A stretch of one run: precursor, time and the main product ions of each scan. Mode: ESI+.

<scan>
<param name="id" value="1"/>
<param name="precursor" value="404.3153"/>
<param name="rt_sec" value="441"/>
<mz_values>404.3160 402.2476 387.3372 387.3070 386.2964 385.0995 358.3167 336.2514 325.2663 250.1850 247.2157 196.1294 190.1577 161.1283 149.1310 95.0836 93.0698 81.0759</mz_values>
<intensity_values>100.0 1.8 1.8 1.6 3.0 1.9 2.1 11.7 2.0 1.7 2.2 6.3 1.8 1.5 1.8 1.8 2.4 2.2</intensity_values>
</scan>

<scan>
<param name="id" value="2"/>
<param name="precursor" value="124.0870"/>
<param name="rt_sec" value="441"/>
<mz_values>124.1600 124.0867 124.0372</mz_values>
<intensity_values>9.3 100.0 37.9</intensity_values>
</scan>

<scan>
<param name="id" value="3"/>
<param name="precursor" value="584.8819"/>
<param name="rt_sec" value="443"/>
<mz_values>584.8798 582.3970 566.7883 548.2302 544.3501 487.3160 435.2186 377.2097 313.2776 311.2929 221.1432 219.1205 178.1126 177.1465 168.1041 135.1021 133.0808 101.0686</mz_values>
<intensity_values>100.0 20.4 13.8 13.3 12.6 16.7 12.8 18.7 16.4 13.5 14.3 13.6 14.3 12.6 13.5 12.8 17.0 12.8</intensity_values>
</scan>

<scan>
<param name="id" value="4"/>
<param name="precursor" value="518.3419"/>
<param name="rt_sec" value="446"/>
<mz_values>518.3425 516.7766 516.3931 516.3464 515.3865 507.3599 502.3527 439.3295 407.2077 391.2755 349.8877 311.2962 284.1831 283.1126 235.1146 231.0925 122.1155 117.0940</mz_values>
<intensity_values>100.0 8.3 19.6 9.6 32.1 8.6 8.0 8.0 8.1 8.9 8.1 8.8 8.4 11.0 9.6 11.4 8.8 9.9</intensity_values>
</scan>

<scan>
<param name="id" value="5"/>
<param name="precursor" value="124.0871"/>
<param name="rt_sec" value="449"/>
<mz_values>124.0877 107.0605</mz_values>
<intensity_values>100.0 12.0</intensity_values>
</scan>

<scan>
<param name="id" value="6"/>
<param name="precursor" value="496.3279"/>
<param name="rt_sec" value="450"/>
<mz_values>496.3231 494.3361 482.2604 472.3088 452.2473 441.2312 441.2035 415.2729 413.2921 396.2870 327.2913 314.2475 294.9497 284.1836 283.2751 237.0678 233.0719 131.1045</mz_values>
<intensity_values>100.0 79.6 32.4 27.3 30.6 36.6 23.6 28.7 23.1 54.2 24.1 23.6 40.7 37.5 46.3 29.6 23.6 26.9</intensity_values>
</scan>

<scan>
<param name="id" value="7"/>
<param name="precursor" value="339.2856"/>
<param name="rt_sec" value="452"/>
<mz_values>339.2888 337.1082 312.8602 295.1017 265.2481 210.8454 123.1213</mz_values>
<intensity_values>100.0 5.7 3.3 3.5 4.6 5.1 3.5</intensity_values>
</scan>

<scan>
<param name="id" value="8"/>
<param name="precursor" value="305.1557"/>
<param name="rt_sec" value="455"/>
<mz_values>305.1567 303.1315 286.8305 282.7479 267.0927 259.8787 257.2442 220.8655 184.8884</mz_values>
<intensity_values>100.0 9.0 13.8 4.4 7.3 4.8 11.6 3.2 11.9</intensity_values>
</scan>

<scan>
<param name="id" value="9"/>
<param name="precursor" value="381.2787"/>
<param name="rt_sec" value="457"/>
<mz_values>381.2787 379.3015 320.8078 214.2484 161.1259 109.0994</mz_values>
<intensity_values>100.0 4.1 2.2 4.5 4.2 7.4</intensity_values>
</scan>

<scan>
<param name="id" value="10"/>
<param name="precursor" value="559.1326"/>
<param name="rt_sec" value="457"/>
<mz_values>559.1310 557.3716 556.4614 529.3809 511.3912 497.2928 484.8013 374.1089 357.0736 344.3280 340.0137 301.2027 289.1492 283.1781 253.8770 227.1978 168.1081 161.1133</mz_values>
<intensity_values>100.0 20.7 14.3 26.4 15.4 13.9 14.5 15.4 13.9 17.6 19.7 13.3 17.2 15.1 20.9 14.7 20.9 14.3</intensity_values>
</scan>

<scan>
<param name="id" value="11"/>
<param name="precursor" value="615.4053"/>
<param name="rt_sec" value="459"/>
<mz_values>615.4049 613.8954 613.4959 613.4275 611.7678 606.8650 583.3909 536.7711 457.3228 427.3715 422.9028 405.0594 390.2191 297.2246 191.0361 169.1230 147.0607 146.9441</mz_values>
<intensity_values>100.0 2.9 5.4 62.4 2.9 3.1 3.8 2.8 2.4 3.1 4.2 2.5 4.1 3.2 2.6 2.7 2.9 3.1</intensity_values>
</scan>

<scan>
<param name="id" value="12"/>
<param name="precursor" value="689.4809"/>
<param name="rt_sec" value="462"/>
<mz_values>689.4814 687.4500 671.0330 666.7922 660.4515 659.4266 643.4417 617.4227 595.9961 526.2878 521.2973 423.2168 406.2228 405.2083 308.1213 287.1396 277.1025 109.0677</mz_values>
<intensity_values>100.0 1.8 1.8 2.1 3.9 10.9 1.9 6.3 2.8 2.4 1.8 1.9 1.9 4.6 1.8 2.1 2.8 2.3</intensity_values>
</scan>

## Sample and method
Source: Homo sapiens
MS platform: maXis
Sample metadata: material: facial skin swab; clinical group: healthy; extract: ethanol-water 1:1; method: C18 reverse phase, ESI positive, maXis
Project: Shiseido skin samples
Tags: skin, beauty products
